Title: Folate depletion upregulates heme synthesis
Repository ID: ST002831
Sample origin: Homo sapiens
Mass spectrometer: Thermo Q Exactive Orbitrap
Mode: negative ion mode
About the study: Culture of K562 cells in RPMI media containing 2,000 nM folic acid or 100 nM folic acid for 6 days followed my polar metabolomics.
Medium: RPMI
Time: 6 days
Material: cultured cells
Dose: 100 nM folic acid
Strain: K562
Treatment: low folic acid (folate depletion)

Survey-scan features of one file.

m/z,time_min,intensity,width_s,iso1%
307.114,9.62,9.5e4,27,-
349.041,9.62,8.4e4,13,-
387.057,9.62,7.7e4,11,-
231.051,9.64,1.6e5,13,-
296.041,9.64,8.7e4,23,-
279.036,9.66,5.8e5,13,7
146.038,9.66,3.5e5,11,-
348.057,9.66,3.3e5,11,-
111.020,9.66,1.9e5,15,-
521.132,9.66,1.8e5,6,-
298.057,9.66,1.8e5,29,-
353.073,9.66,1.8e5,12,-
371.073,9.66,1.7e5,14,-
227.201,9.66,1.2e5,5,-
124.004,9.66,1.1e5,15,-
511.124,9.66,1.1e5,9,-
202.036,9.66,1.0e5,11,-
353.063,9.66,9.1e4,13,-
242.030,9.66,8.4e4,15,-
262.056,9.68,3.1e5,11,-
372.057,9.68,1.1e5,24,-
383.084,9.68,8.9e4,9,-
74.025,9.69,7.7e5,11,-
305.052,9.69,4.5e5,22,-
152.059,9.69,3.9e5,11,-
186.026,9.69,3.5e5,15,-
202.003,9.69,3.3e5,15,-
335.062,9.69,2.8e5,11,-
331.046,9.69,2.7e5,10,-
379.052,9.69,2.0e5,12,23
272.041,9.69,2.0e5,45,-
248.058,9.69,1.9e5,14,27
300.036,9.69,1.4e5,27,-
184.002,9.69,1.3e5,13,-
489.142,9.69,1.3e5,14,11
233.155,9.69,1.2e5,12,-
331.055,9.69,9.2e4,9,-
354.047,9.69,8.7e4,10,-
447.078,9.69,8.5e4,6,-
468.129,9.69,8.2e4,13,-
146.040,9.73,8.2e5,11,-
146.051,9.73,7.3e5,13,-
112.040,9.73,6.3e5,13,-
147.043,9.73,5.8e5,13,-
78.959,9.73,5.6e5,17,-
192.051,9.73,5.0e5,15,-
175.038,9.73,4.8e5,13,-
173.009,9.73,4.3e5,26,-
214.036,9.73,4.1e5,21,-
315.068,9.73,3.7e5,9,22
146.035,9.73,1.6e5,9,-
241.035,9.73,1.2e5,20,-
397.115,9.73,1.1e5,6,-
235.046,9.73,1.1e5,17,-
129.092,9.73,1.1e5,108,-
328.067,9.73,1.0e5,15,-
169.025,9.73,9.3e4,15,-
280.036,9.73,8.2e4,7,-
681.217,9.73,7.8e4,6,-
343.076,9.75,3.5e5,11,19
122.985,9.77,3.2e5,17,-
218.067,9.77,2.7e5,17,-
152.012,9.77,2.0e5,15,-
351.094,9.77,1.7e5,13,-
168.043,9.77,1.4e5,13,-
326.052,9.77,1.3e5,19,-
337.063,9.77,1.3e5,13,-
321.073,9.77,8.5e4,12,-
277.056,9.77,8.0e4,9,-
313.067,9.77,7.9e4,23,-
323.079,9.79,3.2e5,4,-
327.036,9.79,3.0e5,4,-
313.022,9.79,1.9e5,4,-
335.042,9.79,1.7e5,6,-
385.041,9.79,1.6e5,6,-
278.068,9.79,1.4e5,10,-
494.095,9.79,1.2e5,9,-
278.088,9.80,2.4e5,12,19
201.052,9.80,1.1e5,15,-
95.962,9.80,1.0e5,17,-
216.051,9.80,9.8e4,24,-
289.020,9.80,9.4e4,11,-
281.078,9.80,7.8e4,12,-
181.014,9.84,8.1e5,21,10
301.065,9.84,6.0e5,8,12
215.020,9.84,3.1e5,30,-
329.061,9.84,2.1e5,9,17
300.049,9.84,1.7e5,12,-
264.072,9.84,1.5e5,22,-
351.057,9.84,1.3e5,12,-
301.053,9.84,9.3e4,10,-
299.052,9.84,7.7e4,15,-
323.047,9.84,7.5e4,6,-
320.062,9.86,3.9e5,22,-
201.040,9.87,4.7e5,13,-
303.035,9.87,4.0e5,31,9
323.062,9.87,3.0e5,36,-
198.041,9.87,2.8e5,21,-
247.046,9.87,2.3e5,15,-
367.052,9.87,2.3e5,13,15
